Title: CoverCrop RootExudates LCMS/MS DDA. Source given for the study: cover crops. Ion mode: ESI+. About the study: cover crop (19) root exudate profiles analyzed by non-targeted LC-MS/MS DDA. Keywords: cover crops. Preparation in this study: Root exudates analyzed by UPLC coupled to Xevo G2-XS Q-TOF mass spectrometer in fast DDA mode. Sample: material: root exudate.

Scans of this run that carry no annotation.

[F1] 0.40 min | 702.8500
158.9639 <79>,
226.9519 <999>,
294.9319 <86>,
362.9212 <710>,
362.9383 <367>,
363.9294 <53>,
430.9164 <791>,
431.9250 <44>,
498.8387 <42>,
498.9120 <143>,
634.9028 <49>

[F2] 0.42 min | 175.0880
70.0654 <999>,
71.0689 <159>,
88.9810 <93>,
92.8975 <43>,
116.0608 <55>,
116.0714 <75>,
120.9401 <43>,
120.9610 <43>,
130.1005 <54>,
138.9495 <340>,
138.9591 <46>,
142.0836 <52>,
156.9641 <60>,
158.1625 <43>

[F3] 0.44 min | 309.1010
81.0354 <120>,
84.0448 <118>,
96.0477 <97>,
142.0480 <103>,
164.0728 <82>,
181.9211 <122>,
208.0639 <355>,
209.8777 <864>,
225.0901 <189>,
227.8907 <185>,
238.0737 <143>,
250.9006 <999>,
254.9185 <84>,
273.1187 <109>

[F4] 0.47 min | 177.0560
55.9360 <97>,
56.0488 <171>,
72.0443 <999>,
72.0504 <169>,
72.9402 <95>,
73.0427 <44>,
74.0267 <44>,
78.0403 <42>,
81.0424 <48>,
91.0551 <406>,
103.0549 <56>,
130.9954 <52>,
135.0993 <46>,
159.1247 <64>

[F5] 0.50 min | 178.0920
68.9513 <45>,
91.0527 <999>,
92.0603 <49>,
92.9660 <144>,
92.9722 <49>,
96.9378 <107>,
96.9454 <58>,
106.0666 <45>,
109.0818 <56>,
119.0526 <124>,
132.0240 <45>,
135.0391 <159>,
135.1039 <84>,
136.0882 <77>

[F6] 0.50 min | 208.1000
77.0410 <81>,
84.9591 <999>,
84.9680 <215>,
103.0520 <123>,
105.0666 <130>,
107.0466 <274>,
107.0533 <382>,
121.0617 <117>,
131.0498 <84>,
139.9953 <136>,
149.0604 <256>,
149.0728 <223>,
150.0686 <78>,
150.0788 <211>

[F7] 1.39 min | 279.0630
201.0465 <999>,
202.0500 <110>

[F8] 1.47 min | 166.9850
62.9789 <45>,
77.0410 <43>,
84.9572 <888>,
84.9651 <999>,
121.0287 <102>,
130.9996 <45>

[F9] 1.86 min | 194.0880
68.9383 <49>,
77.0452 <52>,
79.0516 <58>,
107.0224 <71>,
107.0513 <980>,
135.0411 <999>,
140.9628 <58>

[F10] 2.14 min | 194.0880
70.9796 <67>,
77.0363 <64>,
79.0617 <330>,
107.0491 <548>,
135.0436 <999>,
135.0530 <522>,
153.0798 <53>

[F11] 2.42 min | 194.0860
84.0101 <69>,
107.0477 <999>,
112.9887 <55>,
135.0445 <652>,
150.0852 <74>,
152.8824 <102>,
175.8355 <157>

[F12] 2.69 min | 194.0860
77.0409 <61>,
79.0584 <69>,
103.0176 <104>,
107.0307 <150>,
107.0506 <999>,
112.0106 <46>,
112.9676 <53>,
135.0473 <727>,
153.0751 <53>,
177.0607 <71>

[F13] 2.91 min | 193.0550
71.0089 <136>,
79.0517 <55>,
106.0750 <95>,
107.0492 <999>,
109.9870 <101>,
120.0432 <58>,
123.0354 <72>,
134.9925 <58>,
135.0348 <55>,
135.0431 <334>,
151.0759 <52>

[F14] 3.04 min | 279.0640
201.0469 <999>,
202.0540 <71>

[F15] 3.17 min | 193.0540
70.9798 <67>,
79.9964 <168>,
91.0547 <76>,
95.0492 <67>,
97.0645 <73>,
107.0494 <461>,
107.0591 <137>,
108.0518 <61>,
109.1093 <110>,
110.0112 <73>,
135.0436 <999>,
136.9376 <61>,
137.0688 <89>,
147.0741 <64>

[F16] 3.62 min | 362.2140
80.9522 <500>,
92.0639 <551>,
98.9776 <965>,
128.9693 <310>,
159.9002 <345>,
238.8671 <345>,
247.8664 <999>,
257.8717 <396>,
263.9451 <345>,
266.1486 <362>,
291.1115 <345>,
303.1844 <551>,
304.1245 <345>,
305.0274 <413>

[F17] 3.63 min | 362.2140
153.9741 <697>,
155.0818 <418>,
218.8765 <697>,
231.1276 <511>,
291.8398 <534>,
341.1699 <465>,
345.1724 <999>,
346.2420 <651>

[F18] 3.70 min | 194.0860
78.9823 <59>,
107.0491 <999>,
107.0589 <139>,
108.0595 <74>,
110.0405 <99>,
111.0603 <65>,
135.0403 <688>,
135.0497 <359>,
135.0923 <133>,
136.0484 <56>,
148.1110 <96>,
165.0739 <114>

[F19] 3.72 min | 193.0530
68.9793 <74>,
77.0398 <61>,
79.0545 <117>,
107.0545 <758>,
110.0578 <56>,
116.1042 <69>,
120.0810 <50>,
133.0148 <72>,
135.0452 <999>,
135.1110 <53>,
138.1221 <56>,
167.0777 <66>,
176.1493 <48>,
181.1559 <64>

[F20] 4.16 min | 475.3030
204.8821 <453>,
221.1071 <328>,
232.8981 <328>,
246.9098 <999>,
285.9689 <359>,
328.9541 <312>,
333.0622 <390>,
349.8408 <312>,
361.0217 <453>,
371.8918 <297>,
372.0525 <359>,
388.9558 <328>,
394.0756 <297>

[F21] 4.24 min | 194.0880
69.0669 <55>,
70.9746 <52>,
77.0420 <87>,
106.9591 <55>,
107.0500 <999>,
131.0902 <67>,
134.9995 <96>,
135.0433 <554>,
135.0509 <398>,
167.0643 <52>,
167.0735 <82>

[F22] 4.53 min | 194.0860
68.0028 <80>,
71.9399 <102>,
77.0414 <176>,
81.0669 <77>,
91.0557 <55>,
96.0826 <58>,
105.0326 <58>,
107.0495 <999>,
107.0559 <302>,
108.0517 <71>,
135.0378 <150>,
135.0453 <585>,
139.0471 <60>,
149.0935 <71>

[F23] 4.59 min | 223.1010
71.0115 <56>,
92.9606 <113>,
93.9809 <47>,
96.0549 <47>,
96.9427 <141>,
97.9476 <103>,
97.9683 <999>,
97.9769 <351>,
137.9637 <171>,
140.9591 <98>,
140.9742 <150>,
141.9383 <56>,
141.9542 <45>,
191.0139 <56>

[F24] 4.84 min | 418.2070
100.0916 <171>,
115.9605 <268>,
135.0796 <179>,
173.0988 <162>,
209.1166 <999>,
210.1211 <162>,
241.1048 <162>,
258.0277 <162>,
260.0259 <146>,
261.9986 <219>,
302.1114 <219>,
337.8217 <292>,
381.1936 <154>,
413.8485 <162>

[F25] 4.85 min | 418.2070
130.0473 <388>,
135.0807 <999>,
173.0902 <370>,
203.0359 <555>,
209.1130 <388>,
211.0679 <869>,
233.1661 <666>,
281.1028 <388>,
286.1450 <333>,
323.1237 <444>,
331.0127 <721>,
331.0408 <388>,
378.1530 <333>

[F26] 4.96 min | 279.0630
201.0461 <999>,
202.0501 <106>

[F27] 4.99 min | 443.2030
86.0323 <99>,
93.0726 <121>,
99.0565 <99>,
161.0190 <220>,
173.0961 <450>,
209.1089 <368>,
210.1196 <110>,
258.1349 <582>,
259.1039 <110>,
259.1184 <121>,
294.1476 <115>,
363.0593 <104>,
401.2061 <252>,
401.2232 <999>

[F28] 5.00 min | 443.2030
86.0367 <396>,
135.0772 <358>,
135.0836 <547>,
161.0946 <377>,
168.9913 <339>,
198.9421 <415>,
209.1180 <754>,
225.0786 <452>,
258.1199 <829>,
258.1396 <622>,
273.0926 <339>,
293.1456 <377>,
353.0164 <377>,
401.2026 <999>

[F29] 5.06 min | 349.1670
99.0810 <305>,
178.0170 <728>,
204.9935 <339>,
233.1113 <305>,
263.0922 <322>,
331.1110 <339>,
331.1818 <999>,
332.1740 <474>,
347.0171 <694>

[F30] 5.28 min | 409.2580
168.8876 <222>,
180.9974 <282>,
234.0527 <262>,
235.9994 <232>,
249.0505 <434>,
250.7765 <212>,
278.2898 <222>,
280.2040 <404>,
280.2176 <535>,
364.2601 <999>,
365.2357 <212>,
365.2632 <414>,
369.1728 <333>,
392.1568 <212>

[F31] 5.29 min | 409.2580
84.0819 <420>,
86.0959 <195>,
219.9040 <205>,
263.0018 <234>,
280.2074 <999>,
281.1872 <263>,
281.2112 <215>,
293.0648 <224>,
306.9774 <322>,
327.0117 <244>,
356.1735 <263>,
364.2529 <624>,
364.2718 <263>,
391.2041 <205>

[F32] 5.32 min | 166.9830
79.9487 <52>,
84.9346 <49>,
84.9575 <999>,
84.9639 <805>,
85.9642 <83>,
98.9679 <186>,
149.0955 <46>,
152.0647 <46>

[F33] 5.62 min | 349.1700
119.0654 <304>,
122.9931 <292>,
123.0135 <280>,
126.9755 <268>,
153.0225 <682>,
157.9073 <244>,
204.9957 <231>,
220.8924 <317>,
251.0063 <999>,
265.1413 <426>,
279.0939 <975>,
321.1739 <353>,
331.1852 <534>,
331.1948 <573>

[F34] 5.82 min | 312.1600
126.0375 <703>,
127.9913 <500>,
136.0838 <687>,
136.0926 <578>,
139.1134 <437>,
141.9785 <843>,
179.0612 <609>,
193.0889 <437>,
211.1112 <609>,
212.0755 <749>,
225.0859 <999>,
227.1100 <999>,
254.1388 <734>,
280.1730 <468>

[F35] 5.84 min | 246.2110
70.0610 <174>,
70.0661 <407>,
85.0992 <64>,
88.0755 <999>,
102.0927 <479>,
106.0820 <187>,
106.0872 <253>,
106.0931 <256>,
120.9958 <45>,
124.0907 <215>,
184.2076 <83>,
228.2326 <817>,
229.2337 <85>

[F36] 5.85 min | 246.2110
57.0715 <63>,
70.0639 <219>,
70.0692 <299>,
88.0762 <999>,
102.0921 <438>,
102.0976 <168>,
106.0857 <831>,
107.0993 <84>,
124.0850 <292>,
124.0940 <61>,
149.1005 <61>,
202.2133 <115>,
228.2320 <869>,
229.2419 <122>

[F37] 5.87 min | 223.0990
55.9399 <53>,
93.9726 <50>,
93.9770 <86>,
96.9734 <91>,
97.9471 <85>,
97.9686 <999>,
97.9768 <127>,
99.0471 <61>,
101.9491 <61>,
109.1014 <51>,
117.0702 <49>,
117.9923 <59>,
140.9651 <99>,
141.9399 <132>

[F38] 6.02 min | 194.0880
79.0415 <67>,
106.0701 <64>,
107.0483 <153>,
107.0542 <200>,
107.0882 <64>,
108.0492 <114>,
110.1045 <205>,
113.0081 <69>,
117.0759 <78>,
118.0786 <202>,
130.0657 <67>,
135.0440 <999>,
136.0462 <86>,
179.0863 <67>

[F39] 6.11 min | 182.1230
77.0472 <79>,
79.0594 <201>,
96.0812 <105>,
97.9670 <94>,
100.9375 <48>,
100.9582 <90>,
100.9648 <45>,
114.0921 <999>,
115.0914 <57>

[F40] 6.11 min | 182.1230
56.9422 <53>,
77.0430 <87>,
79.0574 <337>,
83.0130 <48>,
95.0893 <56>,
96.0821 <159>,
97.9695 <355>,
100.9335 <56>,
114.0905 <999>,
114.0982 <365>,
115.0997 <103>

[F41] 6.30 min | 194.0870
71.0534 <60>,
77.0428 <238>,
91.0567 <69>,
93.0686 <146>,
93.0742 <60>,
95.0530 <118>,
107.0468 <351>,
107.0531 <212>,
109.0675 <69>,
111.0462 <98>,
112.0106 <169>,
135.0471 <999>,
135.0703 <169>,
153.0151 <63>

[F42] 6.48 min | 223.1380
81.0706 <86>,
91.0564 <111>,
96.9393 <117>,
97.9430 <161>,
97.9702 <999>,
99.9401 <86>,
100.9304 <119>,
101.9480 <136>,
109.0637 <75>,
110.0681 <72>,
137.9698 <69>,
140.9627 <119>,
141.9586 <114>,
141.9669 <72>

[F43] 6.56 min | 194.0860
79.0565 <71>,
81.0710 <74>,
91.0527 <54>,
97.0452 <98>,
107.0502 <347>,
107.0553 <749>,
108.9979 <119>,
112.9963 <56>,
123.0388 <89>,
134.0706 <65>,
135.0483 <999>,
153.0614 <74>,
165.0625 <71>,
177.1309 <62>

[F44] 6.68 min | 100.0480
58.0234 <301>,
58.0311 <917>,
58.0659 <246>,
69.0297 <534>,
70.0384 <287>,
70.0681 <369>,
71.0569 <547>,
83.0670 <287>,
98.0585 <999>

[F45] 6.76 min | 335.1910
109.0992 <413>,
111.0174 <792>,
116.9281 <413>,
126.9472 <413>,
165.0411 <448>,
220.1046 <448>,
235.0906 <430>,
235.1299 <413>,
253.1200 <741>,
254.8630 <620>,
259.0681 <585>,
277.1672 <516>,
289.2260 <534>,
317.2115 <999>

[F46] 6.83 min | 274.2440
71.0572 <548>,
88.0777 <774>,
88.0819 <655>,
89.0787 <999>,
106.0821 <711>,
117.0657 <470>,
123.0844 <588>,
157.0936 <921>,
173.0288 <548>,
197.1319 <529>,
230.2546 <862>,
233.1897 <510>,
256.2737 <764>,
269.1857 <705>

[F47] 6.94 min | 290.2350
86.0716 <50>,
88.0790 <160>,
118.0832 <91>,
121.0322 <73>,
122.0834 <57>,
123.0887 <105>,
149.0335 <73>,
242.2484 <999>,
272.1712 <43>

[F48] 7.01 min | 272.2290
86.0605 <67>,
100.0772 <263>,
104.0740 <61>,
118.0859 <115>,
213.2461 <87>,
254.2511 <999>,
255.2413 <59>,
255.2551 <85>

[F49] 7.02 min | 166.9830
65.0402 <48>,
67.0529 <55>,
77.0280 <43>,
79.0541 <65>,
84.9418 <166>,
84.9574 <986>,
84.9643 <999>,
85.9370 <51>,
93.0707 <48>,
108.9580 <48>,
114.0436 <43>,
121.1013 <70>,
137.1711 <72>

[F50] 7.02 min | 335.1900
151.0796 <417>,
179.0631 <566>,
205.1206 <432>,
206.0450 <537>,
235.1046 <447>,
235.1130 <517>,
253.1186 <999>,
255.1082 <373>,
257.1927 <388>,
277.1703 <313>,
277.1803 <721>,
278.1346 <731>,
317.2066 <954>,
319.2408 <447>

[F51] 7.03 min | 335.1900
163.1046 <500>,
165.0938 <451>,
170.9734 <645>,
209.0667 <596>,
235.1381 <517>,
249.1132 <483>,
249.1536 <451>,
253.1124 <999>,
258.0645 <741>,
277.1350 <467>,
277.1756 <546>,
277.1873 <507>,
295.1190 <548>,
321.1070 <693>

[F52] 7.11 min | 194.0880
70.9844 <59>,
79.0575 <143>,
91.0453 <57>,
107.0513 <999>,
108.0562 <147>,
109.1063 <63>,
113.9483 <52>,
113.9648 <52>,
122.0624 <61>,
135.0423 <394>,
136.0417 <52>,
136.0508 <63>,
138.1281 <68>,
139.0043 <54>

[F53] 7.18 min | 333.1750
121.0826 <473>,
206.9052 <605>,
223.0498 <500>,
233.1177 <841>,
251.1301 <683>,
251.1582 <657>,
252.8277 <473>,
273.8602 <500>,
275.1457 <526>,
277.1751 <999>,
279.0908 <526>,
298.2548 <578>

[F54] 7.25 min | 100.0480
56.0528 <195>,
58.0280 <268>,
58.0321 <174>,
59.0347 <210>,
67.0423 <181>,
68.0466 <130>,
68.0553 <550>,
69.0319 <442>,
69.0402 <239>,
70.0666 <145>,
71.0550 <232>,
82.0665 <290>,
98.0632 <999>

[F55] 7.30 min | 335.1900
116.0454 <292>,
121.1036 <280>,
136.0190 <292>,
137.0646 <292>,
139.0272 <341>,
150.9804 <427>,
179.1045 <366>,
193.1225 <292>,
251.0884 <390>,
251.1196 <427>,
254.1524 <292>,
277.1774 <999>,
278.1190 <390>,
317.2104 <828>

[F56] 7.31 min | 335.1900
69.0694 <553>,
123.1247 <680>,
123.9919 <425>,
150.1258 <532>,
167.0388 <468>,
189.1035 <446>,
209.0862 <446>,
209.1230 <999>,
237.1227 <893>,
249.1426 <489>,
249.1549 <425>,
254.1147 <489>,
277.1745 <808>,
289.2033 <574>

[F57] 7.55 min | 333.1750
130.8899 <483>,
131.0838 <322>,
159.0543 <822>,
204.8819 <467>,
211.0384 <290>,
221.1455 <999>,
235.0440 <403>,
283.1432 <935>,
293.1338 <387>

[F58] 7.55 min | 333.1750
95.0525 <647>,
111.0887 <481>,
122.1037 <370>,
144.0971 <333>,
162.9352 <333>,
166.8809 <999>,
192.1364 <388>,
209.0878 <407>,
210.0543 <370>,
211.0988 <388>,
251.1409 <631>,
275.1643 <610>,
286.2684 <388>,
315.0558 <370>

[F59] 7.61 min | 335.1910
134.9890 <415>,
135.1182 <354>,
141.9715 <307>,
149.1351 <323>,
235.1601 <307>,
250.1508 <369>,
253.1159 <999>,
254.0706 <369>,
271.2115 <354>,
277.1145 <523>,
277.1795 <354>,
289.1512 <584>,
317.2082 <861>,
327.1482 <430>

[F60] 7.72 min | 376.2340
209.1311 <131>,
233.0691 <65>,
253.1028 <82>,
253.1192 <162>,
292.2079 <259>,
293.1851 <463>,
293.2060 <102>,
294.1816 <82>,
294.1968 <95>,
302.1871 <999>,
303.1857 <67>,
303.2011 <131>,
335.1513 <65>,
340.1429 <60>

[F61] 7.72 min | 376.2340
209.1218 <163>,
209.1326 <237>,
210.1215 <54>,
218.1302 <121>,
274.1945 <48>,
275.1805 <180>,
292.1972 <253>,
293.1923 <620>,
294.1970 <108>,
302.1883 <999>,
302.2149 <74>,
303.1812 <62>,
335.1600 <88>,
336.1629 <59>

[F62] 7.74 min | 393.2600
293.1844 <41>,
302.1883 <43>,
376.2604 <999>,
377.2582 <106>,
377.2702 <196>

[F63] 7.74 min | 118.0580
58.0657 <999>,
60.0769 <91>,
77.0339 <62>,
77.0424 <282>,
91.0489 <47>,
91.0553 <200>

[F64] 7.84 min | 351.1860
122.0446 <127>,
135.0788 <168>,
179.0723 <125>,
191.0663 <142>,
207.1182 <215>,
249.1107 <999>,
250.1115 <161>,
263.1301 <539>,
263.1653 <451>,
277.1422 <244>,
277.1809 <242>,
291.2074 <230>,
305.1693 <168>,
319.1885 <166>

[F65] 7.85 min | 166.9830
77.0393 <63>,
84.9533 <165>,
84.9574 <544>,
84.9657 <999>,
93.0376 <99>,
95.0495 <124>,
95.0596 <81>,
97.0352 <41>,
121.0299 <77>,
122.0319 <61>,
127.0534 <64>,
151.0582 <47>

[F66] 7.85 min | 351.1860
136.0547 <183>,
149.0643 <577>,
150.0655 <215>,
163.0781 <137>,
164.0871 <126>,
205.1209 <144>,
223.0985 <140>,
249.1121 <999>,
249.1446 <126>,
263.1220 <133>,
263.1642 <142>,
263.1752 <184>,
277.1400 <157>,
333.2113 <213>

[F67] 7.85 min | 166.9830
65.0323 <44>,
67.9340 <62>,
67.9396 <62>,
77.0358 <46>,
77.0432 <75>,
84.9597 <999>,
84.9667 <711>,
86.0218 <51>,
93.0337 <208>,
93.0407 <151>,
95.0470 <49>,
95.0876 <62>,
121.0297 <318>,
139.0347 <57>

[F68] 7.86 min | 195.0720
65.0422 <161>,
77.0377 <561>,
77.0449 <224>,
93.0306 <50>,
93.0363 <71>,
93.0784 <48>,
95.0501 <996>,
108.0570 <88>,
119.0848 <60>,
121.0278 <999>,
121.0350 <520>,
122.0309 <113>,
122.0409 <120>,
149.0611 <294>

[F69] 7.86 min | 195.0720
77.0373 <262>,
77.0435 <197>,
93.0340 <129>,
95.0501 <909>,
121.0287 <999>,
122.0354 <80>,
149.0648 <186>

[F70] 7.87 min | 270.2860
82.0706 <184>,
105.0698 <166>,
107.0618 <219>,
109.0930 <228>,
113.0974 <158>,
128.9403 <175>,
135.1169 <175>,
141.1359 <289>,
144.1802 <999>,
159.0195 <228>,
169.1027 <184>,
181.0980 <193>,
189.0091 <298>,
200.1222 <929>

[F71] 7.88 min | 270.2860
57.0674 <296>,
94.0725 <380>,
97.9504 <774>,
116.9748 <296>,
121.0429 <296>,
124.0369 <296>,
144.1790 <999>,
145.1831 <563>,
148.9393 <408>,
172.0985 <633>,
229.1085 <338>,
265.2380 <267>,
265.2487 <324>

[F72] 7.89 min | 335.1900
121.0838 <241>,
145.0962 <241>,
164.0864 <265>,
204.8788 <229>,
207.1103 <999>,
208.1420 <289>,
209.1079 <277>,
219.1345 <301>,
222.0106 <241>,
223.0906 <217>,
226.2129 <241>,
277.1586 <241>,
295.1758 <241>,
317.2044 <445>

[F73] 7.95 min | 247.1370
93.0758 <66>,
107.0526 <55>,
107.0574 <49>,
124.0888 <999>,
125.0942 <71>,
136.0596 <77>,
148.0840 <52>,
148.0920 <178>,
154.0689 <52>,
173.0226 <126>,
189.0788 <55>,
189.1189 <88>,
206.8508 <55>,
230.0680 <140>

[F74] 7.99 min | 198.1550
68.0479 <58>,
72.9889 <67>,
81.0705 <58>,
84.0454 <62>,
84.0496 <76>,
86.0611 <999>,
91.0519 <58>,
91.0565 <51>,
92.0549 <55>,
94.9613 <55>,
98.0548 <55>,
99.0840 <113>,
111.0783 <87>,
116.9767 <179>

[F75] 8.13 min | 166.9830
55.9747 <61>,
77.0420 <174>,
84.9600 <999>,
96.9967 <61>,
126.0493 <73>

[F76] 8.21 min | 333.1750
80.9546 <312>,
185.0540 <343>,
191.0883 <239>,
211.0992 <208>,
215.0935 <260>,
223.1315 <572>,
228.1447 <239>,
231.1305 <198>,
242.9548 <198>,
246.1794 <208>,
249.1581 <999>,
287.1203 <239>,
305.2481 <229>,
316.2266 <198>

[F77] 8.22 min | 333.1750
148.1301 <255>,
161.1117 <212>,
180.0799 <276>,
203.1069 <191>,
205.0721 <202>,
206.9711 <436>,
211.1070 <999>,
216.1108 <212>,
217.1129 <212>,
222.9935 <372>,
276.1391 <276>,
287.1688 <212>,
293.1450 <212>,
315.1881 <191>

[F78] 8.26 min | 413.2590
109.1048 <292>,
151.9936 <338>,
166.9374 <277>,
198.9005 <277>,
241.1725 <999>,
261.0709 <323>,
273.1109 <277>,
340.2376 <430>,
354.7937 <307>,
379.3092 <476>,
413.2630 <338>

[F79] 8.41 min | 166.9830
84.9599 <999>,
85.9565 <48>,
85.9743 <62>,
91.0528 <97>,
93.0729 <150>,
96.0789 <89>,
136.0293 <169>,
145.0166 <97>

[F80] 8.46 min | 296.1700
182.1035 <65>,
186.0889 <68>,
194.0927 <68>,
194.1041 <83>,
195.1025 <52>,
209.0643 <65>,
221.1248 <54>,
227.1121 <105>,
228.1176 <118>,
241.1230 <123>,
241.2816 <51>,
264.1739 <999>,
269.1920 <66>,
279.2058 <79>

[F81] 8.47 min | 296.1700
170.9341 <47>,
227.1029 <55>,
264.1750 <999>,
265.1792 <102>

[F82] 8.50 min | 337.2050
94.0407 <257>,
151.1094 <196>,
178.0977 <214>,
191.1404 <276>,
205.1259 <282>,
207.1044 <214>,
219.1297 <220>,
221.1494 <373>,
235.1300 <260>,
235.1404 <309>,
235.1695 <230>,
263.1605 <999>,
278.1877 <208>,
291.1992 <543>

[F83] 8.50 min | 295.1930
98.9799 <342>,
99.0448 <422>,
152.0715 <462>,
198.1024 <867>,
201.0495 <430>,
223.1419 <589>,
226.0934 <999>,
227.1062 <575>,
227.1202 <390>,
228.1063 <605>,
249.1154 <422>,
252.1111 <374>,
261.1796 <660>,
280.1595 <374>

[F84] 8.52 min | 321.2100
109.9822 <89>,
112.0721 <65>,
161.1134 <89>,
165.0942 <71>,
193.1016 <92>,
218.0429 <89>,
221.1330 <83>,
222.1235 <89>,
235.1068 <71>,
239.0580 <65>,
248.9888 <122>,
250.1601 <80>,
265.0219 <107>,
281.0499 <999>

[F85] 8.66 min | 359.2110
81.0282 <173>,
91.0559 <173>,
95.0736 <173>,
109.1010 <347>,
144.9199 <231>,
157.0713 <198>,
183.0659 <198>,
183.1038 <190>,
203.0621 <198>,
229.7503 <198>,
275.1324 <999>,
316.1837 <198>,
319.2554 <198>,
342.9969 <173>

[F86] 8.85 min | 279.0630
201.0466 <999>,
202.0488 <113>

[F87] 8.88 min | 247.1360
77.0413 <131>,
81.0744 <85>,
83.0597 <105>,
91.0573 <60>,
114.0155 <94>,
124.0882 <999>,
124.0959 <180>,
148.0845 <102>,
159.1088 <65>,
165.1152 <68>,
166.0793 <60>,
175.1311 <77>,
185.0594 <63>,
202.1492 <63>

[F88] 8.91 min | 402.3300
86.9171 <89>,
150.0603 <49>,
184.1072 <109>,
278.8535 <49>,
281.1588 <56>,
283.2561 <516>,
283.2700 <999>,
284.2731 <619>,
284.9003 <56>,
284.9574 <49>,
287.1605 <96>,
324.2275 <53>,
344.1431 <56>,
344.2499 <51>

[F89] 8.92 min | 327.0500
75.0308 <66>,
95.0871 <68>,
141.0822 <118>,
152.0658 <511>,
153.0681 <360>,
153.0822 <162>,
154.0774 <186>,
175.0139 <71>,
215.0285 <999>,
228.0956 <172>,
233.0351 <330>,
251.0458 <158>,
251.0601 <75>,
295.1320 <87>

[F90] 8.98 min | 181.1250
57.9334 <78>,
59.0638 <58>,
85.0751 <58>,
95.9742 <60>,
97.0536 <58>,
97.0650 <60>,
98.9580 <999>,
98.9643 <374>,
98.9799 <55>,
99.9362 <60>,
100.9574 <150>,
101.8705 <63>,
107.0893 <69>,
140.0517 <66>

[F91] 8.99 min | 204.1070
120.0846 <57>,
174.0910 <92>,
174.0989 <80>,
175.1001 <48>,
188.1070 <957>,
189.1168 <999>,
190.1182 <62>
